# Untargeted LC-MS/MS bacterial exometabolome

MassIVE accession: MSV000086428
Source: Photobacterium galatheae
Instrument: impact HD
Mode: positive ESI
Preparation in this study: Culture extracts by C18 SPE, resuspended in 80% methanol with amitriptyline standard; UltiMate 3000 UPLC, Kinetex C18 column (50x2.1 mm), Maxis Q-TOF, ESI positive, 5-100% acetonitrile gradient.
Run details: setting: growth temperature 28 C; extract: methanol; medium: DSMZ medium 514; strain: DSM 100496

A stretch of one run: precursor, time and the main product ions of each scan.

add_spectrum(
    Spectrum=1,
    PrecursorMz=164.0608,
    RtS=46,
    masses=[103.012, 104.992, 105.028, 108.000, 118.995, 120.003, 120.970, 121.011, 122.019, 123.027, 137.045, 138.981, 140.977, 148.031, 149.035, 151.998, 162.046, 164.061],
    heights=[2, 2, 3, 5, 14, 5, 6, 25, 15, 11, 6, 4, 3, 4, 11, 27, 10, 100]
)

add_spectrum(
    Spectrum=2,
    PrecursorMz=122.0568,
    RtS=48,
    masses=[76.989, 79.005, 80.008, 80.985, 95.004, 103.011, 104.015, 105.002, 105.027, 106.029],
    heights=[16, 37, 3, 5, 12, 67, 10, 20, 100, 10]
)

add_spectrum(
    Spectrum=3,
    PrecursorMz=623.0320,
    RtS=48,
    masses=[289.926, 331.940, 351.948, 393.961, 413.968, 415.963, 455.980, 457.977, 475.988, 477.983, 540.003, 541.005, 558.015, 623.031],
    heights=[5, 7, 6, 17, 12, 11, 13, 4, 16, 28, 74, 9, 26, 100]
)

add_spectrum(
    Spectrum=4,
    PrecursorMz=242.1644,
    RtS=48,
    masses=[84.032, 84.991, 86.050, 98.931, 105.028, 112.035, 112.992, 113.066, 116.946, 122.056, 129.062, 141.067, 152.110, 152.973, 170.074, 197.136, 225.136, 242.168],
    heights=[49, 17, 18, 42, 27, 30, 23, 60, 28, 17, 9, 85, 51, 16, 21, 61, 100, 10]
)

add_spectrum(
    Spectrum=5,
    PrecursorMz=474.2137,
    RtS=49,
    masses=[70.014, 86.012, 86.049, 143.046, 145.024, 171.045, 173.026, 187.078, 189.059, 190.060, 201.097, 229.094, 258.123, 286.084, 315.151, 371.182, 399.176, 474.212],
    heights=[8, 21, 14, 16, 8, 18, 10, 23, 100, 6, 9, 8, 6, 14, 6, 7, 6, 6]
)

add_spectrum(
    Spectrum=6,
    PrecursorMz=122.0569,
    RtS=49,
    masses=[76.988, 77.994, 79.005, 80.009, 80.984, 95.005, 103.010, 104.014, 105.002, 105.027, 106.030, 107.032],
    heights=[14, 3, 42, 6, 7, 9, 82, 14, 33, 100, 18, 2]
)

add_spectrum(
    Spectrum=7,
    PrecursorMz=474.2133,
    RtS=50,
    masses=[86.012, 86.049, 110.029, 127.048, 143.046, 145.025, 171.045, 173.024, 187.078, 189.058, 190.061, 201.097, 214.091, 258.124, 286.084, 286.122, 371.179, 474.214],
    heights=[23, 17, 4, 6, 5, 11, 14, 9, 8, 100, 13, 9, 5, 6, 9, 5, 4, 5]
)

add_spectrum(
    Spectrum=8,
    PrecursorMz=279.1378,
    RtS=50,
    masses=[86.049, 98.931, 107.007, 112.046, 115.045, 116.029, 116.946, 125.031, 134.959, 136.039, 158.964, 176.977, 194.990, 197.076, 231.091, 232.118, 255.122, 277.100],
    heights=[19, 55, 25, 11, 17, 17, 28, 11, 18, 100, 16, 19, 11, 11, 16, 14, 10, 15]
)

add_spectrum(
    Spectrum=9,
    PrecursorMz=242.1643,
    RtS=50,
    masses=[84.032, 84.992, 98.931, 105.026, 110.027, 112.034, 112.992, 113.066, 116.946, 134.960, 141.066, 152.109, 152.972, 170.073, 185.967, 197.136, 200.992, 225.135],
    heights=[38, 28, 74, 29, 19, 30, 17, 79, 37, 18, 100, 87, 19, 22, 17, 56, 16, 84]
)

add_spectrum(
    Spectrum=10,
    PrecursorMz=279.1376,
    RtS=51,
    masses=[70.014, 86.012, 86.049, 98.930, 107.006, 112.044, 116.029, 116.944, 125.032, 134.959, 136.039, 176.976, 194.990, 197.076, 231.090, 232.117, 255.122, 277.100],
    heights=[12, 10, 37, 45, 36, 11, 22, 26, 12, 17, 100, 17, 17, 20, 13, 16, 14, 13]
)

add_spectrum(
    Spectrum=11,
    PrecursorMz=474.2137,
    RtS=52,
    masses=[86.013, 86.049, 110.029, 129.064, 132.028, 143.045, 145.025, 171.045, 173.025, 187.079, 189.059, 190.062, 258.122, 286.086, 286.127, 371.177],
    heights=[16, 11, 3, 3, 3, 4, 5, 7, 9, 4, 100, 9, 4, 6, 2, 3]
)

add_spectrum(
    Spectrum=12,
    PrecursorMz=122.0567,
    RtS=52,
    masses=[76.989, 77.991, 79.005, 80.008, 80.985, 95.004, 102.003, 103.010, 104.015, 105.002, 105.026, 106.029],
    heights=[7, 4, 34, 4, 6, 14, 4, 71, 8, 25, 100, 18]
)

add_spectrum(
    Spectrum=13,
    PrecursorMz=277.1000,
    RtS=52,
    masses=[70.014, 86.050, 91.008, 98.931, 107.006, 112.045, 115.045, 116.030, 116.945, 119.010, 120.041, 125.031, 134.959, 136.038, 150.935, 175.056, 197.076, 259.126],
    heights=[12, 19, 28, 61, 59, 15, 16, 18, 19, 12, 25, 11, 23, 100, 13, 20, 17, 11]
)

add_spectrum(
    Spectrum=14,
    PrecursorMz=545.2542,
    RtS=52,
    masses=[86.012, 171.046, 187.042, 189.058, 190.062, 191.039, 227.115, 242.091, 244.070, 258.122, 286.123, 311.154, 329.167, 330.169, 357.127, 432.165, 433.169, 545.257],
    heights=[11, 22, 11, 100, 11, 11, 6, 19, 33, 7, 8, 6, 44, 11, 11, 30, 8, 14]
)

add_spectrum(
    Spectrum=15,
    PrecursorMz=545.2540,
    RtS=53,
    masses=[86.012, 86.049, 171.046, 187.042, 189.059, 190.061, 191.036, 216.073, 227.113, 242.091, 244.070, 258.125, 286.123, 329.168, 357.130, 357.164, 432.165, 545.254],
    heights=[12, 8, 16, 9, 100, 14, 9, 6, 7, 13, 31, 7, 6, 43, 8, 9, 19, 14]
)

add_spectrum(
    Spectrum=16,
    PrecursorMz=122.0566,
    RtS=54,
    masses=[76.987, 79.005, 80.008, 80.985, 95.003, 103.011, 104.013, 105.002, 105.027, 106.028],
    heights=[20, 61, 5, 6, 9, 91, 5, 36, 100, 10]
)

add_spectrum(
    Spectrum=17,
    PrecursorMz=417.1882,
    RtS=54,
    masses=[84.033, 86.012, 86.049, 127.047, 129.063, 131.044, 132.027, 143.046, 145.026, 147.077, 149.025, 171.046, 173.025, 189.058, 240.115, 247.091, 255.132, 258.124],
    heights=[8, 31, 59, 7, 16, 7, 100, 16, 22, 7, 8, 23, 34, 8, 7, 9, 7, 8]
)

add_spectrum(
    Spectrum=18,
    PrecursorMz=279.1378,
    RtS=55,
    masses=[70.013, 86.012, 86.049, 98.931, 107.006, 112.046, 115.046, 116.030, 116.945, 134.959, 136.039, 140.047, 145.026, 170.038, 171.045, 197.075, 232.118, 277.100],
    heights=[11, 10, 45, 32, 41, 16, 19, 26, 21, 15, 100, 10, 10, 15, 17, 24, 14, 25]
)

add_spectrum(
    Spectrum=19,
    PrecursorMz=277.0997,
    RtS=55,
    masses=[70.014, 86.012, 86.049, 91.008, 98.931, 107.007, 112.046, 114.013, 116.030, 116.944, 119.008, 120.040, 134.959, 136.039, 170.038, 171.044, 197.077, 277.101],
    heights=[11, 16, 21, 12, 39, 55, 14, 13, 18, 15, 13, 16, 16, 100, 16, 14, 13, 13]
)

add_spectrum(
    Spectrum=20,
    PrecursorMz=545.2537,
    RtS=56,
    masses=[86.012, 86.049, 171.046, 187.042, 189.059, 190.061, 191.038, 216.073, 242.091, 244.070, 255.113, 311.157, 329.169, 330.168, 357.167, 432.166, 433.166, 545.255],
    heights=[7, 8, 13, 8, 100, 10, 7, 5, 9, 27, 7, 6, 37, 7, 9, 15, 7, 9]
)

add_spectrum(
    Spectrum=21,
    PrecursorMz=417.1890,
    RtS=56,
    masses=[84.032, 86.012, 86.049, 127.011, 129.064, 132.027, 133.032, 143.046, 145.025, 147.078, 171.046, 173.025, 201.098, 209.068, 226.096, 245.127, 247.093, 258.123],
    heights=[9, 25, 65, 9, 11, 100, 10, 21, 25, 9, 30, 34, 10, 9, 9, 13, 14, 11]
)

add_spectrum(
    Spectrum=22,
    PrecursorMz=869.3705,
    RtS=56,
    masses=[127.048, 155.047, 173.060, 189.060, 396.177, 397.180, 474.177, 511.215, 543.200, 568.237, 679.270, 680.269, 697.283, 698.288, 699.292, 715.287, 851.362, 869.370],
    heights=[15, 16, 11, 7, 11, 5, 6, 9, 7, 6, 8, 5, 36, 14, 6, 9, 4, 100]
)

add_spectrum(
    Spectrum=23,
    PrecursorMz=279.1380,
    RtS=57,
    masses=[70.014, 86.012, 86.049, 98.931, 107.006, 112.045, 115.047, 116.029, 116.945, 120.041, 136.039, 140.046, 170.037, 171.045, 194.989, 197.075, 255.123, 277.100],
    heights=[17, 14, 39, 29, 44, 23, 14, 31, 19, 17, 100, 14, 16, 20, 14, 23, 18, 28]
)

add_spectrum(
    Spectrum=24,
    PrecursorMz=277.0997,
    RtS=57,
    masses=[70.013, 86.013, 86.049, 91.008, 98.930, 107.006, 114.014, 115.045, 116.030, 116.946, 119.008, 134.960, 136.038, 170.037, 171.045, 197.076, 255.126, 277.102],
    heights=[18, 15, 32, 13, 48, 69, 15, 19, 15, 26, 14, 23, 100, 32, 18, 16, 12, 13]
)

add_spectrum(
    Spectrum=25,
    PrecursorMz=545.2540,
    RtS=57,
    masses=[86.012, 86.049, 171.044, 187.042, 189.059, 190.062, 191.040, 216.072, 242.093, 244.070, 255.113, 258.126, 286.122, 311.158, 329.168, 357.165, 432.163, 545.254],
    heights=[12, 8, 6, 11, 100, 8, 6, 7, 9, 27, 6, 8, 7, 8, 46, 10, 16, 10]
)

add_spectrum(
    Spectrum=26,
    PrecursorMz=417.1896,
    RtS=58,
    masses=[84.033, 86.013, 86.048, 127.048, 130.049, 132.028, 133.031, 139.050, 143.046, 145.026, 149.024, 167.049, 171.044, 173.025, 226.096, 245.133, 247.093, 258.127],
    heights=[7, 19, 55, 9, 7, 100, 9, 7, 17, 27, 7, 10, 30, 28, 7, 6, 7, 10]
)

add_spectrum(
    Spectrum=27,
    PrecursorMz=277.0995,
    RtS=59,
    masses=[70.013, 86.013, 86.049, 98.931, 107.006, 114.014, 115.045, 116.030, 116.945, 119.009, 134.959, 136.039, 140.046, 145.026, 170.037, 171.045, 197.076, 277.100],
    heights=[16, 15, 24, 36, 55, 21, 14, 17, 21, 14, 13, 100, 10, 10, 19, 13, 10, 9]
)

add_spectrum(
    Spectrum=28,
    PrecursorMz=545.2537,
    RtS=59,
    masses=[86.012, 86.049, 141.030, 171.045, 187.042, 189.058, 190.060, 216.072, 242.092, 244.071, 258.123, 286.124, 311.155, 329.168, 330.171, 357.166, 432.167, 545.253],
    heights=[9, 7, 7, 13, 10, 100, 9, 6, 10, 30, 9, 7, 7, 51, 10, 9, 17, 12]
)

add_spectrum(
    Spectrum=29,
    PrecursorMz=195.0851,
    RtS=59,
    masses=[70.013, 70.906, 72.885, 88.924, 90.902, 98.016, 99.018, 100.901, 111.945, 129.956, 130.924, 132.921, 142.918, 148.938, 150.934, 168.946, 173.955, 195.085],
    heights=[24, 7, 6, 5, 9, 100, 7, 5, 5, 3, 7, 51, 8, 5, 52, 8, 10, 52]
)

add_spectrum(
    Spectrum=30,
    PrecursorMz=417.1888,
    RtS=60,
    masses=[70.012, 86.014, 86.049, 102.012, 127.011, 132.028, 133.031, 143.045, 143.082, 145.026, 167.049, 171.045, 173.025, 209.065, 226.097, 245.127, 258.120, 286.119],
    heights=[6, 11, 50, 5, 6, 100, 9, 9, 6, 29, 5, 24, 30, 5, 8, 7, 9, 6]
)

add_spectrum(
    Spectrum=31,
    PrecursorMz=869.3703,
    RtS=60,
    masses=[127.047, 155.048, 173.061, 268.108, 339.149, 368.182, 396.179, 511.207, 543.203, 568.231, 669.291, 679.269, 697.283, 698.287, 715.296, 716.292, 851.355, 869.370],
    heights=[18, 13, 9, 5, 7, 6, 14, 8, 6, 7, 6, 10, 32, 13, 7, 4, 5, 100]
)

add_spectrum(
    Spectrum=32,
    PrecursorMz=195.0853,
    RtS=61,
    masses=[70.013, 70.906, 72.886, 90.901, 98.015, 99.019, 100.899, 111.943, 132.921, 135.056, 142.916, 148.937, 150.935, 154.038, 155.938, 168.946, 173.955, 195.085],
    heights=[24, 7, 11, 9, 100, 6, 3, 5, 37, 2, 7, 4, 51, 4, 7, 13, 5, 29]
)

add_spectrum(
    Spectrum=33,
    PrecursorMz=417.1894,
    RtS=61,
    masses=[86.012, 86.048, 127.046, 129.065, 132.028, 133.031, 139.051, 143.047, 145.025, 155.050, 167.050, 171.046, 173.024, 209.063, 245.126, 247.088, 258.124, 283.123],
    heights=[17, 59, 6, 7, 100, 12, 5, 11, 37, 8, 7, 25, 29, 7, 9, 7, 7, 5]
)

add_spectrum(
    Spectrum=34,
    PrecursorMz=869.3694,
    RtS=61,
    masses=[127.048, 155.047, 173.061, 268.111, 396.179, 474.171, 511.206, 543.202, 545.219, 568.235, 640.271, 679.269, 697.284, 698.287, 715.287, 813.339, 851.356, 869.369],
    heights=[12, 16, 17, 5, 12, 6, 9, 7, 5, 8, 4, 7, 34, 12, 6, 4, 4, 100]
)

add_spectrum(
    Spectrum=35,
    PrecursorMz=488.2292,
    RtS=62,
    masses=[86.012, 86.049, 130.011, 132.027, 143.081, 152.022, 155.047, 159.044, 169.027, 171.044, 187.042, 189.058, 201.097, 229.094, 244.071, 286.123, 329.169, 357.163],
    heights=[25, 19, 10, 29, 10, 15, 9, 9, 14, 15, 43, 100, 23, 22, 12, 15, 21, 9]
)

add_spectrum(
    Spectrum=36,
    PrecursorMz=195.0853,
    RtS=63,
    masses=[70.013, 70.905, 72.885, 88.922, 90.901, 98.015, 98.932, 100.899, 111.943, 130.925, 132.921, 142.917, 148.937, 150.935, 155.939, 168.948, 173.952, 195.085],
    heights=[22, 5, 7, 5, 14, 100, 4, 8, 4, 3, 33, 10, 5, 55, 5, 13, 6, 44]
)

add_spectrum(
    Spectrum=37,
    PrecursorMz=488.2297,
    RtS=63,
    masses=[86.011, 86.050, 127.047, 132.028, 152.023, 169.028, 171.046, 173.026, 187.043, 189.059, 190.060, 201.096, 229.094, 244.073, 255.108, 286.119, 311.158, 329.168],
    heights=[39, 21, 22, 53, 12, 16, 17, 11, 40, 100, 21, 33, 41, 27, 13, 21, 15, 34]
)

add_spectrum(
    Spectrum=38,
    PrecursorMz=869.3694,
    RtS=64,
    masses=[127.049, 155.048, 173.062, 339.156, 396.177, 397.182, 511.211, 543.210, 569.242, 640.265, 669.291, 679.266, 680.266, 697.279, 698.286, 715.295, 851.363, 869.368],
    heights=[18, 20, 14, 5, 15, 5, 10, 5, 6, 5, 5, 11, 5, 45, 16, 11, 5, 100]
)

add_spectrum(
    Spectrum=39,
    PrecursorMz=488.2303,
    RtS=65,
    masses=[86.013, 86.050, 132.028, 149.024, 155.046, 171.047, 187.042, 189.058, 201.096, 229.097, 244.072, 245.077, 255.118, 258.123, 286.122, 311.157, 329.170, 357.164],
    heights=[20, 31, 84, 23, 26, 16, 60, 100, 57, 28, 39, 21, 17, 28, 76, 18, 72, 17]
)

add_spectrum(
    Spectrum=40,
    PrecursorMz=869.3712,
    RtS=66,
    masses=[127.048, 155.047, 173.062, 286.125, 325.133, 368.180, 396.178, 474.174, 511.206, 512.214, 568.234, 679.272, 697.285, 698.282, 715.291, 717.299, 812.333, 869.368],
    heights=[21, 20, 10, 9, 5, 6, 18, 6, 12, 6, 12, 8, 33, 20, 9, 5, 8, 100]
)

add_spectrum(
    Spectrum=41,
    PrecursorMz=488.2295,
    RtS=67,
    masses=[86.013, 86.049, 132.028, 143.083, 152.023, 171.045, 187.042, 189.056, 201.097, 229.095, 244.071, 245.125, 258.126, 286.121, 311.155, 329.166, 330.172, 357.164],
    heights=[14, 45, 100, 17, 16, 17, 47, 53, 96, 55, 49, 13, 17, 58, 20, 78, 17, 15]
)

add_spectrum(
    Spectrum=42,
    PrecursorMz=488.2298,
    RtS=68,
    masses=[86.049, 132.028, 143.081, 183.086, 187.043, 189.059, 201.096, 216.072, 229.094, 240.110, 244.070, 255.114, 286.123, 287.127, 311.150, 329.167, 330.173, 357.166],
    heights=[33, 64, 11, 11, 32, 31, 71, 11, 47, 15, 42, 18, 53, 16, 12, 100, 13, 19]
)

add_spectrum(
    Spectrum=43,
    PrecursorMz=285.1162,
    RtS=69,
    masses=[82.004, 91.006, 95.017, 110.029, 113.066, 116.030, 120.041, 127.049, 129.064, 130.027, 141.066, 166.032, 211.084, 212.092, 257.118, 267.104, 268.086, 285.115],
    heights=[9, 4, 5, 100, 9, 5, 35, 5, 5, 7, 15, 6, 5, 17, 12, 5, 4, 23]
)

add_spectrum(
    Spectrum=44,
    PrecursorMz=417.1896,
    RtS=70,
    masses=[86.012, 86.049, 87.053, 99.995, 127.011, 132.028, 133.032, 143.046, 143.081, 145.025, 146.028, 171.047, 173.025, 174.027, 240.112, 245.130, 258.124, 286.123],
    heights=[14, 63, 3, 4, 5, 100, 5, 3, 4, 36, 4, 2, 25, 3, 3, 6, 7, 3]
)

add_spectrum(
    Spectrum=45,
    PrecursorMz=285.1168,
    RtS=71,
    masses=[82.004, 84.033, 86.048, 93.001, 110.029, 111.033, 116.030, 120.041, 130.028, 141.067, 166.027, 169.066, 187.057, 212.092, 257.118, 267.103, 268.087, 285.119],
    heights=[12, 5, 5, 7, 100, 8, 5, 35, 7, 14, 17, 4, 6, 26, 15, 5, 9, 35]
)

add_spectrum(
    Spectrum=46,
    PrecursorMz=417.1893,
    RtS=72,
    masses=[86.013, 86.049, 87.052, 127.012, 127.995, 132.028, 133.031, 143.045, 143.083, 145.025, 146.029, 173.025, 240.110, 245.128, 258.125, 286.122],
    heights=[13, 59, 3, 4, 3, 100, 5, 2, 3, 31, 3, 27, 3, 6, 8, 2]
)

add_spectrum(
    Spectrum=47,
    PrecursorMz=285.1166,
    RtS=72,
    masses=[82.003, 83.012, 95.015, 98.929, 110.029, 111.032, 120.042, 121.043, 130.027, 141.065, 166.029, 169.069, 187.058, 211.087, 212.093, 257.117, 268.090, 285.116],
    heights=[4, 8, 5, 5, 100, 5, 32, 5, 5, 8, 10, 5, 5, 5, 28, 8, 9, 33]
)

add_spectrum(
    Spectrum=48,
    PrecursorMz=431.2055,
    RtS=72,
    masses=[86.012, 86.049, 127.047, 130.012, 132.027, 139.050, 141.029, 143.083, 155.049, 167.051, 169.029, 171.046, 183.049, 187.044, 188.047, 209.098, 272.146, 431.204],
    heights=[7, 22, 15, 28, 100, 18, 11, 22, 13, 7, 34, 8, 19, 89, 9, 7, 10, 7]
)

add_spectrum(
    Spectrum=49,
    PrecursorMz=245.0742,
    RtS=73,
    masses=[67.998, 70.013, 84.032, 86.013, 110.028, 113.030, 129.064, 138.984, 141.029, 151.055, 156.993, 158.025, 169.061, 185.965, 186.964, 197.065, 198.069, 200.991],
    heights=[4, 4, 3, 12, 4, 4, 4, 4, 53, 4, 4, 7, 6, 10, 4, 100, 8, 7]
)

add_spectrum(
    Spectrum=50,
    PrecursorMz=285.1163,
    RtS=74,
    masses=[82.004, 83.012, 98.931, 110.029, 111.032, 113.064, 116.029, 116.944, 120.041, 130.026, 141.066, 166.029, 169.067, 212.093, 243.020, 257.117, 268.091, 285.116],
    heights=[10, 14, 11, 100, 7, 7, 8, 9, 43, 7, 25, 13, 13, 30, 8, 20, 11, 30]
)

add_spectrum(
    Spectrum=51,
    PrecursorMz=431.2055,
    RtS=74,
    masses=[70.013, 86.012, 86.049, 127.048, 130.011, 132.028, 139.052, 143.083, 155.047, 167.052, 169.029, 171.041, 183.048, 187.043, 188.044, 189.053, 272.141, 316.119],
    heights=[11, 13, 31, 17, 24, 100, 14, 27, 15, 7, 32, 8, 14, 84, 7, 7, 12, 8]
)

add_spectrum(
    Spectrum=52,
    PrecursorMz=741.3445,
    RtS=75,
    masses=[122.058, 155.048, 157.064, 185.062, 245.090, 272.104, 298.119, 302.118, 315.152, 343.150, 381.165, 399.176, 400.181, 440.208, 497.226, 622.029, 670.298, 741.344],
    heights=[8, 10, 4, 9, 27, 9, 5, 13, 5, 7, 6, 100, 20, 4, 6, 27, 6, 76]
)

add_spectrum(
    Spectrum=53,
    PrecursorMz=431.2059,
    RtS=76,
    masses=[86.049, 127.048, 130.012, 132.027, 133.030, 139.049, 141.028, 143.082, 149.025, 155.048, 167.049, 169.031, 171.083, 187.042, 188.047, 189.059, 255.112, 272.140],
    heights=[34, 12, 41, 85, 7, 18, 7, 20, 11, 11, 8, 23, 8, 100, 12, 7, 7, 11]
)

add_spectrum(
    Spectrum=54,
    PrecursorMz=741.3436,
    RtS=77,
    masses=[105.026, 122.056, 127.048, 155.047, 244.108, 245.091, 246.095, 254.092, 302.117, 315.148, 343.150, 399.176, 400.182, 497.226, 622.032, 670.304, 723.345, 741.344],
    heights=[8, 9, 6, 9, 8, 42, 9, 8, 29, 6, 10, 100, 37, 7, 55, 7, 7, 95]
)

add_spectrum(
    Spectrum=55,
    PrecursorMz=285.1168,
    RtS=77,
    masses=[70.012, 86.050, 98.930, 110.029, 112.992, 113.065, 116.030, 120.040, 141.065, 166.028, 169.066, 173.061, 211.084, 212.090, 213.099, 243.022, 257.119, 285.115],
    heights=[13, 10, 20, 100, 10, 22, 15, 46, 33, 13, 21, 14, 17, 31, 11, 15, 18, 23]
)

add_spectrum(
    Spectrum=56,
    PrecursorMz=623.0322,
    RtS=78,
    masses=[289.925, 331.939, 351.947, 393.961, 395.957, 413.967, 415.963, 455.978, 457.977, 475.988, 477.983, 540.003, 541.004, 558.015, 623.032],
    heights=[5, 8, 6, 17, 4, 12, 12, 16, 5, 18, 34, 82, 10, 27, 100]
)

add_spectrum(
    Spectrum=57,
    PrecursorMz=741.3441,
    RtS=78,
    masses=[105.028, 122.056, 155.048, 242.091, 245.090, 246.096, 272.104, 302.116, 315.148, 343.148, 344.153, 399.177, 400.181, 497.234, 622.030, 670.297, 723.339, 741.343],
    heights=[6, 7, 7, 8, 32, 5, 6, 18, 9, 11, 5, 100, 25, 5, 36, 9, 7, 83]
)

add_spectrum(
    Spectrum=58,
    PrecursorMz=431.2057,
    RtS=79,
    masses=[70.013, 86.013, 86.049, 130.011, 132.027, 139.050, 143.082, 155.047, 169.028, 170.032, 171.045, 183.048, 187.042, 187.079, 188.043, 207.089, 245.126, 272.144],
    heights=[9, 13, 36, 22, 100, 21, 19, 10, 21, 8, 9, 11, 75, 10, 12, 7, 11, 11]
)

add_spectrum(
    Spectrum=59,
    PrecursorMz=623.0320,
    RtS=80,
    masses=[287.932, 289.925, 290.909, 331.940, 351.946, 353.944, 393.961, 413.968, 415.963, 455.980, 457.977, 475.987, 477.982, 478.981, 540.003, 541.005, 558.015, 623.032],
    heights=[4, 4, 4, 9, 6, 4, 18, 12, 11, 17, 5, 17, 29, 4, 84, 9, 31, 100]
)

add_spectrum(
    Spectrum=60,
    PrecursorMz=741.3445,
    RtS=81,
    masses=[122.056, 155.048, 157.062, 171.046, 245.091, 246.095, 272.107, 298.122, 302.117, 325.133, 399.179, 400.181, 497.233, 622.029, 623.040, 680.274, 723.330, 741.345],
    heights=[8, 7, 9, 5, 30, 6, 9, 6, 27, 6, 100, 17, 6, 34, 6, 5, 10, 61]
)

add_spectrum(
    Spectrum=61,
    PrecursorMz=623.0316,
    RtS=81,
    masses=[287.929, 289.926, 291.921, 331.938, 333.935, 351.946, 353.942, 393.960, 413.969, 415.963, 455.981, 457.978, 475.987, 477.983, 540.003, 541.005, 558.014, 623.032],
    heights=[4, 5, 5, 11, 4, 9, 5, 18, 12, 12, 16, 4, 19, 37, 85, 9, 32, 100]
)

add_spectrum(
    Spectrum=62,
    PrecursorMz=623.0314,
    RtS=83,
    masses=[289.925, 291.920, 331.940, 351.947, 393.960, 413.966, 415.964, 455.979, 457.975, 475.988, 477.984, 478.982, 540.003, 541.007, 558.014, 623.032],
    heights=[5, 4, 9, 7, 15, 12, 11, 15, 5, 19, 33, 5, 88, 10, 33, 100]
)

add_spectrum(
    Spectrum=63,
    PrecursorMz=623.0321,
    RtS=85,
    masses=[269.917, 289.924, 331.940, 333.934, 351.946, 353.943, 393.959, 413.968, 415.963, 455.980, 457.976, 475.989, 477.984, 540.003, 541.006, 558.014, 559.018, 623.032],
    heights=[4, 7, 10, 4, 8, 5, 21, 15, 13, 18, 7, 24, 38, 92, 12, 38, 4, 100]
)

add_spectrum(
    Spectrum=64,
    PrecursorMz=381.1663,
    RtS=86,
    masses=[70.013, 71.016, 116.029, 120.038, 127.047, 132.029, 139.049, 141.030, 150.022, 155.046, 169.030, 175.088, 183.046, 213.097, 214.098, 238.097, 266.093, 298.085],
    heights=[46, 11, 27, 12, 13, 14, 7, 29, 7, 11, 26, 11, 27, 100, 9, 8, 10, 9]
)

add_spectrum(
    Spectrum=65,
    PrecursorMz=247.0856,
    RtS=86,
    masses=[118.026, 128.023, 129.031, 130.027, 132.044, 141.030, 144.045, 146.025, 154.037, 156.048, 157.050, 158.061, 160.041, 168.050, 170.028, 174.060, 188.042, 197.063],
    heights=[7, 8, 34, 19, 13, 8, 30, 22, 11, 100, 19, 8, 8, 7, 15, 23, 6, 9]
)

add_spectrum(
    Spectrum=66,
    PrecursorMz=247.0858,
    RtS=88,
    masses=[98.931, 120.044, 128.023, 129.032, 130.027, 131.034, 132.041, 144.046, 144.980, 146.027, 154.039, 156.047, 157.054, 158.061, 170.031, 172.043, 180.998, 184.044],
    heights=[11, 9, 11, 27, 22, 16, 11, 13, 9, 8, 8, 100, 17, 8, 24, 9, 11, 15]
)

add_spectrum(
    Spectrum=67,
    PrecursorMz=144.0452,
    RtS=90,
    masses=[76.991, 91.008, 96.962, 103.010, 115.014, 116.019, 117.019, 118.023, 126.006, 127.016, 128.012, 142.029, 144.045],
    heights=[4, 9, 6, 14, 33, 13, 24, 9, 3, 8, 17, 12, 100]
)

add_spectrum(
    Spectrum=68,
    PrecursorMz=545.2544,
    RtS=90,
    masses=[86.012, 86.050, 132.027, 143.084, 144.045, 159.043, 173.028, 187.041, 189.058, 190.061, 197.101, 201.099, 244.070, 245.077, 311.155, 329.169, 386.194, 414.196],
    heights=[9, 14, 19, 7, 7, 11, 8, 26, 100, 11, 7, 7, 43, 7, 8, 20, 8, 9]
)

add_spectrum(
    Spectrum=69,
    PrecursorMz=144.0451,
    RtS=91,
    masses=[88.991, 89.998, 91.009, 95.003, 102.001, 103.010, 104.007, 105.003, 115.013, 116.019, 117.017, 118.019, 127.016, 128.011, 129.020, 140.978, 142.028, 144.044],
    heights=[9, 9, 21, 7, 14, 29, 5, 9, 52, 11, 30, 7, 11, 27, 6, 8, 16, 100]
)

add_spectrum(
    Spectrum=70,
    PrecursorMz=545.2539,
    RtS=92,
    masses=[86.013, 86.048, 132.028, 143.080, 144.045, 159.043, 171.044, 173.023, 187.042, 189.058, 201.096, 217.078, 244.072, 245.072, 311.156, 329.167, 357.166, 386.196],
    heights=[9, 16, 12, 10, 8, 9, 7, 7, 30, 100, 6, 5, 29, 11, 10, 22, 6, 7]
)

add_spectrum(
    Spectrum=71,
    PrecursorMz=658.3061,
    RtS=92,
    masses=[132.029, 171.046, 183.084, 201.097, 286.085, 286.122, 329.170, 357.161, 371.183, 372.184, 399.179, 428.206, 456.200, 499.246, 500.250, 527.244, 528.243, 658.305],
    heights=[19, 21, 32, 21, 56, 31, 13, 17, 36, 14, 60, 13, 25, 77, 16, 80, 25, 100]
)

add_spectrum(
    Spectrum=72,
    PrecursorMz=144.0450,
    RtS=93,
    masses=[76.989, 91.008, 98.961, 102.002, 103.011, 105.003, 115.013, 116.018, 117.019, 117.028, 118.018, 118.035, 126.008, 128.016, 142.030, 144.045],
    heights=[5, 12, 4, 7, 7, 6, 42, 10, 21, 25, 4, 5, 4, 19, 6, 100]
)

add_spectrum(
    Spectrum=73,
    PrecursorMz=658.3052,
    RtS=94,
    masses=[132.027, 171.046, 183.084, 203.076, 229.093, 286.086, 286.121, 329.165, 357.165, 371.181, 399.178, 428.206, 456.202, 499.248, 500.249, 527.241, 528.242, 658.304],
    heights=[19, 15, 13, 11, 11, 51, 18, 11, 14, 37, 41, 18, 26, 53, 13, 64, 15, 100]
)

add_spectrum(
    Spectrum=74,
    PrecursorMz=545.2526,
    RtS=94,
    masses=[86.012, 86.048, 132.025, 143.081, 159.043, 171.045, 187.042, 189.058, 190.063, 199.041, 244.070, 258.125, 284.140, 301.096, 311.156, 329.168, 330.170, 386.202],
    heights=[11, 13, 6, 6, 10, 11, 34, 100, 8, 6, 49, 10, 7, 6, 10, 29, 7, 8]
)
